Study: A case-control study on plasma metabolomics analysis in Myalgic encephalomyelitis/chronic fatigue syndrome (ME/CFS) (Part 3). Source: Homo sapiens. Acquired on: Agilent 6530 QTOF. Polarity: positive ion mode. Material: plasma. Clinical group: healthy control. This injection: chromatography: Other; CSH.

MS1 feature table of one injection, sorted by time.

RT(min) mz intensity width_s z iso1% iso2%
0.09 391.280 2.9e3 8 - - -
0.17 162.117 3.7e3 4 - - -
0.17 380.278 2.8e3 3 - - -
0.18 139.121 3.5e3 4 - - -
0.19 130.097 3.6e3 4 - - -
0.20 324.201 2.7e3 5 - - -
0.20 145.092 2.6e3 3 - - -
0.21 241.219 2.9e3 15 - - -
0.22 196.128 2.6e3 7 - - -
0.22 138.124 4.5e3 6 - - -
0.22 272.263 3.0e3 11 - - -
0.25 166.101 7.6e3 9 - - -
0.25 283.258 2.8e3 8 - - -
0.27 350.298 7.8e3 13 - - -
0.27 200.075 5.9e3 13 - - -
0.27 212.190 3.2e3 9 - - -
0.27 380.280 2.8e3 3 - - -
0.27 272.154 2.7e3 7 - - -
0.27 163.096 2.6e3 11 - - -
0.30 283.261 2.9e3 2 - - -
0.34 258.098 5.4e3 10 - - -
0.34 146.980 3.4e3 30 - - -
0.35 280.165 4.6e3 3 - - -
0.36 189.058 2.5e3 3 - - -
0.37 276.195 2.6e3 3 - - -
0.37 350.293 6.4e3 9 - - -
0.38 280.161 5.7e3 13 - - -
0.38 157.114 2.7e3 3 - - -
0.39 222.120 2.6e3 7 - - -
0.40 253.235 3.3e3 5 - - -
0.41 144.172 3.3e3 13 - - -
0.41 270.021 2.6e3 9 - - -
0.41 152.048 4.4e3 4 - - -
0.41 135.082 3.7e3 20 - - -
0.41 136.065 3.5e3 2 - - -
0.41 272.148 2.9e3 5 - - -
0.42 200.078 5.1e3 2 - - -
0.42 365.105 5.0e3 2 - - -
0.42 391.287 2.5e3 3 - - -
0.43 380.277 2.9e3 6 - - -
0.44 247.145 1.1e4 2 - - -
0.44 166.098 1.1e4 27 - - -
0.44 205.091 1.1e4 6 - - -
0.44 258.102 6.3e3 8 - - -
0.44 147.071 3.1e3 2 - - -
0.44 205.189 2.8e3 4 - - -
0.45 140.068 1.1e4 3 - - -
0.45 204.122 1.0e4 3 - - -
0.45 150.111 9.3e3 3 - - -
0.45 164.126 8.6e3 3 - - -
0.45 533.339 2.5e3 4 - - -
0.45 462.291 2.5e3 3 - - -
0.46 158.150 8.5e3 2 - - -
0.46 476.305 8.3e3 3 1 29 -
0.46 146.153 3.5e3 5 - - -
0.46 608.381 3.4e3 3 - - -
0.46 272.263 3.2e3 6 - - -
0.46 418.264 2.9e3 3 - - -
0.46 784.496 2.8e3 11 - - -
0.46 432.280 1.3e4 3 1 23 -
0.46 179.118 8.9e3 2 - - -
0.46 231.121 8.5e3 2 - - -
0.46 520.334 5.9e3 3 - - -
0.47 489.313 3.4e3 4 - - -
0.47 453.226 3.1e3 3 - - -
0.47 192.138 2.4e3 3 - - -
0.48 170.118 1.3e4 2 - - -
0.48 241.209 1.2e4 3 - - -
0.48 253.165 6.9e3 3 - - -
0.48 564.357 4.4e3 3 - - -
0.48 207.129 3.5e3 4 - - -
0.48 511.325 2.8e3 5 - - -
0.49 123.114 9.2e3 2 - - -
0.49 178.122 7.3e3 28 - - -
0.49 169.121 6.4e3 3 - - -
0.49 229.151 6.3e3 2 - - -
0.49 253.235 6.0e3 3 - - -
0.49 155.150 5.6e3 2 - - -
0.49 289.167 5.5e3 3 1 29 -
0.49 206.132 2.8e3 3 - - -
0.49 127.075 2.8e3 6 - - -
0.50 193.142 1.3e4 3 - - -
0.50 227.206 1.1e4 4 - - -
0.50 271.212 5.5e3 2 - - -
0.50 155.109 3.7e3 2 - - -
0.50 267.251 2.7e3 4 - - -
0.50 334.220 2.5e3 7 - - -
0.51 206.136 4.3e3 4 - - -
0.51 208.135 3.2e3 3 - - -
0.52 273.167 9.2e3 3 - - -
0.52 213.185 9.1e3 3 - - -
0.52 310.207 7.0e3 4 - - -
0.52 167.012 4.5e3 13 - - -
0.52 135.082 3.8e3 11 - - -
0.52 276.201 3.5e3 4 - - -
0.52 748.034 2.7e3 10 - - -
0.53 231.168 1.3e4 3 - - -
0.53 300.147 9.4e3 6 - - -
0.53 317.279 5.5e3 3 - - -
0.53 258.099 4.6e3 4 - - -
0.53 397.306 2.7e3 3 - - -
0.54 229.141 1.3e4 2 - - -
0.54 131.106 1.3e4 2 - - -
0.54 306.194 5.0e3 4 - - -
0.55 313.195 1.0e4 3 - - -
0.55 312.227 1.0e4 3 - - -
0.55 783.492 2.5e3 11 - - -
0.56 236.165 1.2e4 9 - - -
0.56 314.227 1.0e4 3 - - -
0.56 350.255 5.5e3 8 - - -
0.56 150.105 2.7e3 3 - - -
0.56 258.214 7.0e3 3 - - -
0.57 301.152 5.8e3 5 - - -
0.58 278.160 9.6e3 2 - - -
0.58 242.123 6.1e3 6 - - -
0.58 425.335 5.0e3 3 - - -
0.58 250.989 3.2e3 4 - - -
0.59 144.175 3.1e3 3 - - -
0.60 193.155 6.4e3 3 - - -
0.60 287.251 3.9e3 5 - - -
0.60 224.127 2.6e3 10 - - -
0.61 329.315 1.0e4 4 - - -
0.61 296.232 6.5e3 3 - - -
0.61 301.284 5.5e3 8 - - -
0.61 239.149 3.8e3 29 - - -
0.61 175.145 3.6e3 2 - - -
0.61 218.122 3.4e3 8 - - -
0.61 146.980 3.0e3 29 - - -
0.61 288.233 4.2e3 4 - - -
0.62 283.178 4.1e3 11 - - -
0.62 340.248 3.6e3 4 - - -
0.63 167.087 1.1e4 2 - - -
0.63 242.217 3.9e3 8 - - -
0.63 409.336 2.5e3 3 - - -
0.64 316.259 9.3e3 2 - - -
0.64 414.368 9.1e3 3 - - -
0.64 125.092 7.4e3 6 - - -
0.64 371.301 4.4e3 2 - - -
0.64 136.066 3.3e3 7 - - -
0.65 257.168 1.1e4 4 - - -
0.65 254.210 6.1e3 3 - - -
0.66 276.197 3.6e3 18 - - -
0.66 144.174 3.5e3 18 - - -
0.66 357.957 3.2e3 3 - - -
0.66 130.101 2.9e3 5 - - -
0.67 300.146 1.0e4 49 - - -
0.67 515.417 6.5e3 3 - - -
0.67 280.163 5.5e3 23 - - -
0.67 558.482 4.8e3 2 - - -
0.67 139.117 3.5e3 9 - - -
0.67 382.295 2.7e3 3 - - -
0.68 343.293 1.3e4 2 - - -
0.69 152.049 3.0e3 2 - - -
0.70 342.266 5.5e3 3 - - -
0.70 373.248 3.0e3 4 - - -
0.71 423.356 4.3e3 3 - - -
0.72 283.257 3.8e3 4 - - -
0.73 350.298 6.2e3 3 - - -
0.73 323.196 5.8e3 5 - - -
0.73 331.282 3.2e3 5 - - -
0.73 270.205 3.2e3 6 - - -
0.75 256.225 8.2e3 5 - - -
0.75 368.280 6.7e3 4 - - -
0.75 300.279 5.8e3 4 - - -
0.76 242.120 5.7e3 10 - - -
0.76 135.080 3.5e3 8 - - -
0.77 258.102 4.8e3 10 - - -
0.77 356.281 3.2e3 5 - - -
0.78 437.373 1.0e4 4 1 38 -
0.78 344.280 8.2e3 2 - - -
0.79 420.275 9.3e3 3 1 26 -
0.79 363.261 7.0e3 3 - - -
0.79 222.115 4.1e3 15 - - -
0.79 270.024 2.9e3 10 - - -
0.80 783.499 2.6e3 19 - - -
0.80 499.415 2.5e3 5 - - -
0.81 453.365 3.1e3 3 - - -
0.81 214.093 3.0e3 4 - - -
0.81 168.118 2.5e3 4 - - -
0.81 205.186 2.5e3 4 - - -
0.81 139.118 4.0e3 5 - - -
0.81 218.121 3.4e3 7 - - -
0.82 323.199 5.5e3 18 - - -
0.83 367.263 2.6e3 9 - - -
0.84 228.267 7.7e3 3 - - -
0.84 212.191 3.6e3 3 - - -
0.84 247.186 3.3e3 3 - - -
0.84 136.067 2.8e3 11 - - -
0.85 337.332 6.9e3 3 - - -
0.85 283.261 3.5e3 15 - - -
0.85 748.043 2.9e3 7 - - -
0.85 231.148 2.8e3 4 - - -
0.86 272.258 5.9e3 9 - - -
0.87 273.168 3.7e3 2 - - -
0.88 167.010 2.6e3 2 - - -
0.89 125.089 6.9e3 9 - - -
0.89 138.123 5.0e3 26 - - -
0.89 162.117 2.9e3 4 - - -
0.89 281.245 2.5e3 9 - - -
0.90 228.263 4.7e3 4 - - -
0.90 308.214 2.5e3 5 - - -
0.90 370.295 9.3e3 3 - - -
0.90 250.987 6.7e3 33 - - -
0.91 478.315 3.5e3 2 - - -
0.92 274.035 9.2e3 3 - - -
0.92 233.113 7.3e3 3 - - -
0.93 214.089 3.3e3 7 - - -
0.93 162.115 2.8e3 8 - - -
0.94 371.323 5.6e3 2 1 28 -
0.94 270.020 3.1e3 12 - - -
0.95 280.161 5.6e3 20 - - -
0.95 272.262 4.0e3 3 - - -
0.96 212.193 4.3e3 3 - - -
0.96 592.369 3.2e3 3 - - -
0.96 453.227 2.5e3 19 - - -
0.97 542.323 1.2e4 3 1 29 -
0.97 518.323 6.1e3 5 - - -
0.97 162.119 3.8e3 5 - - -
0.98 228.201 4.3e3 11 - - -
0.99 123.085 2.6e3 2 - - -
1.00 391.283 3.5e3 50 - - -
1.00 167.015 3.4e3 10 - - -
1.00 125.089 6.5e3 9 - - -
1.00 212.195 5.2e3 4 - - -
1.00 246.240 3.2e3 45 - - -
1.00 222.112 3.1e3 4 - - -
1.00 748.038 2.5e3 20 - - -
1.01 122.064 1.3e4 10 - - -
1.01 300.288 1.1e4 7 1 23 -
1.01 344.227 4.1e3 5 - - -
1.03 316.227 8.7e3 3 - - -
1.03 241.220 4.4e3 12 - - -
1.04 301.144 6.1e3 31 - - -
1.04 283.264 2.9e3 3 - - -
1.04 443.348 2.6e3 2 - - -
1.04 298.273 2.5e3 3 - - -
1.05 331.281 3.7e3 5 - - -
1.05 136.066 3.4e3 5 - - -
1.05 228.108 3.6e3 11 - - -
1.05 120.091 2.9e3 6 - - -
1.05 253.237 2.7e3 5 - - -
1.06 283.179 2.6e3 4 - - -
1.07 226.211 4.6e3 7 - - -
1.07 380.276 3.2e3 19 - - -
1.07 344.233 2.9e3 5 - - -
1.08 283.260 4.1e3 12 - - -
1.08 239.152 4.0e3 14 - - -
1.08 415.213 2.6e3 6 - - -
1.08 222.118 2.5e3 6 - - -
1.09 146.980 3.6e3 14 - - -
1.09 240.221 2.6e3 3 - - -
1.09 523.492 2.5e3 2 - - -
1.10 300.143 9.1e3 6 - - -
1.10 125.097 7.0e3 5 - - -
1.10 509.477 4.6e3 3 - - -
1.10 144.175 3.3e3 5 - - -
1.10 304.300 6.9e3 3 - - -
1.10 135.082 4.0e3 24 - - -
1.10 241.216 3.8e3 3 - - -
1.10 144.173 2.9e3 23 - - -
1.10 348.307 2.7e3 11 - - -
1.11 329.314 6.7e3 3 - - -
1.11 354.277 4.2e3 4 - - -
1.12 212.192 5.1e3 2 - - -
1.12 372.312 3.7e3 3 - - -
1.12 140.075 3.2e3 6 - - -
1.13 242.119 4.4e3 4 - - -
1.13 272.259 3.1e3 4 - - -
1.14 323.196 4.9e3 29 - - -
1.15 162.117 3.8e3 6 - - -
1.15 228.205 3.2e3 3 - - -
1.16 502.301 2.7e3 2 - - -
1.17 268.193 7.8e3 3 - - -
1.17 547.924 3.9e3 19 - - -
1.17 308.274 3.6e3 3 - - -
1.18 152.057 3.5e3 6 - - -
1.18 255.230 3.4e3 6 - - -
1.19 242.122 5.6e3 22 - - -
1.19 383.333 2.6e3 2 - - -
1.20 371.247 9.6e3 3 - - -
1.20 125.086 6.1e3 3 - - -
1.20 157.113 2.8e3 4 - - -
1.21 212.193 4.7e3 5 - - -
1.21 139.122 4.0e3 15 - - -
1.21 218.123 3.3e3 3 - - -
1.21 453.228 3.2e3 25 - - -
1.21 224.129 3.0e3 8 - - -
1.21 246.243 2.7e3 4 - - -
1.22 151.095 4.7e3 28 - - -
1.22 633.230 3.8e3 3 - - -
1.22 276.198 3.6e3 24 - - -
1.22 308.212 2.6e3 4 - - -
1.23 236.167 1.2e4 52 1 24 -
1.23 538.457 5.3e3 2 1 38 -
1.23 138.126 5.3e3 18 - - -
1.24 628.345 5.6e3 3 - - -
1.24 135.079 4.2e3 7 - - -
1.24 703.165 3.6e3 2 - - -
1.24 705.160 3.5e3 3 - - -
1.24 167.102 2.9e3 4 - - -
1.24 645.202 2.6e3 3 - - -
1.25 609.227 1.1e4 4 1 36 -
1.25 398.315 6.5e3 2 - - -
1.25 542.321 5.9e3 3 - - -
1.25 466.293 5.3e3 3 - - -
1.25 242.283 4.7e3 3 - - -
1.25 253.233 3.2e3 12 - - -
1.25 258.100 5.4e3 30 - - -
1.25 374.326 3.3e3 3 - - -
1.25 352.249 2.5e3 3 - - -
1.26 399.251 8.4e3 3 - - -
1.26 478.295 6.4e3 3 1 26 -
1.26 486.354 4.9e3 3 - - -
1.27 380.278 2.7e3 9 - - -
1.27 367.271 2.5e3 4 - - -
1.27 453.234 2.5e3 3 - - -
1.28 222.114 3.4e3 17 - - -
1.29 152.055 2.6e3 3 - - -
1.29 139.052 2.6e3 7 - - -
1.29 242.121 5.2e3 20 - - -
1.29 253.239 3.7e3 5 - - -
1.29 664.463 3.6e3 3 - - -
1.30 576.406 4.9e3 2 - - -
1.30 212.190 4.5e3 5 - - -
1.30 331.280 3.6e3 7 - - -
1.30 356.282 3.5e3 4 - - -
1.30 270.021 3.2e3 5 - - -
1.30 378.353 3.2e3 3 - - -
1.30 488.361 3.1e3 3 - - -
1.31 444.333 9.2e3 3 - - -
1.31 400.306 8.6e3 3 - - -
1.31 125.096 6.5e3 5 - - -
1.31 350.297 5.4e3 6 - - -
1.31 267.181 3.6e3 4 - - -
1.31 237.167 2.8e3 5 - - -
1.31 239.148 2.6e3 5 - - -
1.31 383.319 2.6e3 6 - - -
1.32 570.354 5.6e3 4 - - -
1.32 272.258 3.6e3 5 - - -
1.33 258.278 4.0e3 4 - - -
1.33 130.099 3.0e3 6 - - -
1.33 126.098 2.5e3 4 - - -
1.34 281.164 1.1e4 4 1 20 -
1.34 546.355 5.6e3 4 - - -
1.34 426.355 4.0e3 6 - - -
1.34 508.340 2.9e3 4 - - -
1.35 135.082 4.8e3 65 - - -
1.35 426.207 2.6e3 5 - - -
1.36 585.226 6.0e3 3 1 27 -
1.36 515.416 3.9e3 2 - - -
1.36 152.054 3.0e3 3 - - -
1.36 621.204 2.5e3 2 - - -
1.37 471.378 1.2e4 3 1 36 -
1.37 558.484 5.0e3 2 1 56 -
1.37 255.233 3.5e3 8 - - -
1.38 416.382 5.0e3 3 - - -
1.39 300.288 1.0e4 5 - - -
1.39 139.121 4.1e3 13 - - -
1.39 399.354 3.4e3 3 - - -
1.39 283.262 3.4e3 11 - - -
1.39 391.282 2.9e3 12 - - -
1.41 424.341 1.1e4 3 1 30 -
1.41 214.090 4.4e3 19 - - -
1.41 327.152 3.7e3 3 - - -
1.42 523.881 3.6e3 17 - - -
1.42 136.072 3.1e3 8 - - -
1.42 167.097 3.0e3 9 - - -
1.43 250.986 5.8e3 7 - - -
1.43 380.277 3.2e3 9 1 40 -
1.44 125.987 4.0e3 7 - - -
1.45 228.202 3.6e3 5 - - -
1.45 338.092 3.6e3 21 - - -
1.45 331.279 3.4e3 3 - - -
1.45 267.181 2.8e3 3 - - -
1.45 267.247 2.5e3 9 - - -
1.46 471.379 1.0e4 4 1 33 -
1.46 332.330 5.4e3 3 - - -
1.47 558.481 3.7e3 3 - - -
1.47 515.415 2.6e3 2 - - -
1.48 152.052 4.6e3 4 - - -
1.48 533.904 2.4e3 5 - - -
1.49 679.164 6.3e3 4 - - -
1.49 602.298 5.8e3 3 1 32 -
1.49 681.160 5.2e3 5 1 33 44
1.49 962.175 4.8e3 3 1 72 63
1.49 239.149 3.7e3 14 - - -
1.49 237.175 2.9e3 2 - - -
1.49 140.077 2.9e3 17 - - -
1.49 566.945 2.7e3 14 - - -
1.49 554.394 1.2e4 3 - - -
1.49 555.392 8.4e3 3 1 28 -
1.49 810.599 4.8e3 3 1 53 -
1.49 1118.533 4.4e3 2 - - -
1.49 205.189 4.1e3 10 - - -
1.49 998.153 3.6e3 4 1 70 97
1.49 1080.555 3.2e3 2 - - -
1.49 500.341 2.9e3 5 - - -
1.49 959.437 2.8e3 2 - - -
1.49 1082.559 2.4e3 2 - - -
1.50 576.281 4.2e3 4 1 53 30
